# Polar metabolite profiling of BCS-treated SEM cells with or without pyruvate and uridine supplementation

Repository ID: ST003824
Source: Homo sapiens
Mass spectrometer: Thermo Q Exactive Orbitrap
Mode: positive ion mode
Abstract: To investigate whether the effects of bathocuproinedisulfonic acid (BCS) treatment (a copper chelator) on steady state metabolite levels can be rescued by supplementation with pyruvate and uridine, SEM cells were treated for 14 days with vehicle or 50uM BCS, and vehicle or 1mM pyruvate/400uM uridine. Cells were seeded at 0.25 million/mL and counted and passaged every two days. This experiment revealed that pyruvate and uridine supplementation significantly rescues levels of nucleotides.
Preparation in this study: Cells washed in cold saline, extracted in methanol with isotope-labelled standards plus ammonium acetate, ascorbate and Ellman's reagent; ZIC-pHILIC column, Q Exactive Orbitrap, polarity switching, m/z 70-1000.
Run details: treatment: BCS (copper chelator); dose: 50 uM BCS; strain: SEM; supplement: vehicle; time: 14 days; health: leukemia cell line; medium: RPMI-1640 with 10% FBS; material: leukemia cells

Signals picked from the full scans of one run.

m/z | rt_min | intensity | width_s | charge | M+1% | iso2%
687.794 | 18.05 | 9.4e5 | 18 | - | - | -
802.777 | 18.05 | 8.9e5 | 16 | - | - | -
645.806 | 18.05 | 7.7e5 | 21 | - | - | -
727.814 | 18.05 | 6.9e5 | 21 | - | - | -
855.757 | 18.05 | 6.9e5 | 21 | - | - | -
769.803 | 18.05 | 6.7e5 | 18 | - | - | -
519.837 | 18.05 | 6.6e5 | 18 | - | - | -
959.749 | 18.05 | 6.5e5 | 16 | - | - | -
128.953 | 18.08 | 2.7e8 | 29 | 1 | 1 | 1
234.917 | 18.08 | 9.2e7 | 28 | 1 | 2 | 1
274.910 | 18.08 | 8.3e7 | 26 | 1 | 3 | -
340.880 | 18.08 | 4.8e7 | 25 | 1 | 4 | 2
446.844 | 18.08 | 2.5e7 | 23 | 1 | 5 | 2
208.938 | 18.08 | 7.9e6 | 28 | 1 | 2 | 1
592.800 | 18.08 | 5.8e6 | 21 | 1 | 6 | 12
530.828 | 18.08 | 5.7e6 | 22 | 1 | 8 | -
592.826 | 18.08 | 5.3e6 | 22 | 1 | 10 | 5
636.787 | 18.08 | 5.3e6 | 22 | 1 | 8 | 6
614.805 | 18.08 | 4.9e6 | 22 | 1 | 9 | 4
676.803 | 18.08 | 4.2e6 | 22 | 1 | 11 | 5
764.729 | 18.08 | 2.9e6 | 19 | 1 | 8 | -
526.882 | 18.08 | 2.2e6 | 26 | 1 | 13 | -
804.752 | 18.08 | 2.1e6 | 22 | 1 | 17 | -
760.784 | 18.08 | 1.9e6 | 21 | 1 | 10 | -
742.752 | 18.08 | 1.6e6 | 21 | 1 | 12 | -
541.819 | 18.08 | 1.3e6 | 18 | - | - | -
844.765 | 18.08 | 1.2e6 | 21 | - | - | -
954.675 | 18.08 | 1.2e6 | 19 | 1 | 13 | -
950.730 | 18.08 | 1.0e6 | 21 | - | - | -
780.794 | 18.08 | 9.9e5 | 16 | 1 | 20 | -
875.767 | 18.08 | 9.3e5 | 12 | 1 | 20 | -
707.804 | 18.08 | 9.2e5 | 23 | - | - | -
848.710 | 18.08 | 8.7e5 | 18 | - | - | -
910.716 | 18.08 | 8.7e5 | 18 | - | - | -
864.776 | 18.08 | 8.7e5 | 19 | 1 | 22 | -
791.786 | 18.08 | 8.6e5 | 21 | - | - | -
685.821 | 18.08 | 8.5e5 | 21 | - | - | -
833.780 | 18.08 | 8.0e5 | 16 | - | - | -
499.826 | 18.08 | 7.5e5 | 25 | - | - | -
731.746 | 18.08 | 6.4e5 | 18 | - | - | -
380.872 | 18.10 | 3.1e7 | 25 | 1 | 4 | 2
552.810 | 18.10 | 1.4e7 | 22 | 1 | 6 | 3
296.917 | 18.10 | 6.4e6 | 29 | - | - | -
698.785 | 18.10 | 4.2e6 | 22 | - | - | -
826.733 | 18.10 | 1.8e6 | 19 | 1 | 11 | -
605.790 | 18.10 | 1.4e6 | 19 | - | - | -
665.816 | 18.10 | 1.1e6 | 22 | 1 | 18 | -
749.792 | 18.10 | 9.5e5 | 22 | - | - | -
634.814 | 18.10 | 9.4e5 | 21 | 1 | 14 | -
656.797 | 18.10 | 8.4e5 | 21 | - | - | -
612.832 | 18.10 | 8.2e5 | 22 | - | - | -
870.693 | 18.10 | 7.7e5 | 21 | - | - | -
939.744 | 18.10 | 7.6e5 | 10 | - | - | -
771.775 | 18.10 | 7.1e5 | 15 | - | - | -
811.796 | 18.10 | 6.8e5 | 18 | - | - | -
740.780 | 18.10 | 6.7e5 | 15 | - | - | -
486.837 | 18.13 | 1.4e7 | 22 | 1 | 6 | 5
658.770 | 18.13 | 6.0e6 | 22 | 1 | 8 | 4
464.880 | 18.13 | 4.3e6 | 26 | - | - | -
782.767 | 18.13 | 2.6e6 | 22 | 1 | 11 | -
632.842 | 18.13 | 2.4e6 | 25 | 1 | 12 | 6
698.759 | 18.13 | 1.9e6 | 22 | 1 | 10 | 19
212.935 | 18.13 | 1.8e6 | 26 | - | - | -
623.823 | 18.13 | 8.5e5 | 22 | 1 | 13 | -
678.762 | 18.13 | 8.0e5 | 19 | - | - | -
917.761 | 18.13 | 6.9e5 | 19 | 1 | 25 | -
508.845 | 18.15 | 5.6e6 | 25 | - | - | -
380.897 | 18.15 | 2.3e6 | 26 | - | - | -
716.823 | 18.15 | 2.0e6 | 23 | 1 | 14 | 6
932.698 | 18.15 | 1.1e6 | 18 | - | - | -
711.749 | 18.15 | 1.1e6 | 16 | - | - | -
696.813 | 18.15 | 9.6e5 | 23 | 1 | 16 | -
968.768 | 18.15 | 8.4e5 | 23 | - | - | -
884.786 | 18.15 | 8.4e5 | 25 | 1 | 22 | -
583.807 | 18.15 | 8.3e5 | 15 | - | - | -
550.838 | 18.15 | 7.3e5 | 18 | - | - | -
643.833 | 18.15 | 6.8e5 | 23 | - | - | -
128.992 | 18.15 | 6.4e5 | 21 | - | - | -
128.949 | 18.17 | 1.3e6 | 7 | - | - | -
718.796 | 18.17 | 1.1e6 | 19 | - | - | -
729.787 | 18.17 | 6.3e5 | 21 | - | - | -
74.096 | 18.30 | 1.3e6 | 105 | - | - | -
135.101 | 18.37 | 6.7e5 | 102 | - | - | -
146.925 | 18.40 | 6.9e5 | 6 | - | - | -
290.883 | 18.45 | 2.7e6 | 11 | 1 | 2 | 6
356.854 | 18.45 | 1.3e6 | 11 | - | - | -
396.846 | 18.45 | 9.6e5 | 11 | - | - | -
250.891 | 18.47 | 3.8e6 | 11 | 1 | 3 | 8
184.920 | 18.47 | 2.0e6 | 11 | - | - | -
146.165 | 18.47 | 1.4e6 | 114 | - | - | -
144.927 | 18.50 | 1.7e7 | 12 | 1 | 1 | 7
306.857 | 18.50 | 1.1e6 | 9 | - | - | -
266.865 | 18.52 | 1.8e6 | 11 | 1 | 3 | 13
78.955 | 18.55 | 1.7e6 | 17 | - | - | -
200.894 | 18.55 | 1.2e6 | 12 | - | - | -
322.830 | 18.55 | 6.9e5 | 11 | - | - | -
282.839 | 18.57 | 1.5e6 | 12 | 1 | 3 | 22
160.901 | 18.60 | 1.3e7 | 12 | 1 | 1 | 15
298.812 | 18.65 | 1.3e6 | 19 | 1 | 3 | 26
216.867 | 18.65 | 8.9e5 | 17 | - | - | -
94.929 | 18.68 | 4.2e6 | 22 | - | - | -
176.875 | 18.70 | 1.1e7 | 19 | 1 | 1 | 22
96.927 | 18.70 | 6.5e5 | 22 | - | - | -
314.786 | 18.73 | 6.9e5 | 17 | - | - | -
160.901 | 18.88 | 3.7e6 | 13 | - | - | -
144.927 | 19.22 | 1.2e6 | 25 | - | - | -
128.953 | 19.35 | 2.7e6 | 6 | - | - | -
212.095 | 19.77 | 1.4e6 | 99 | - | - | -
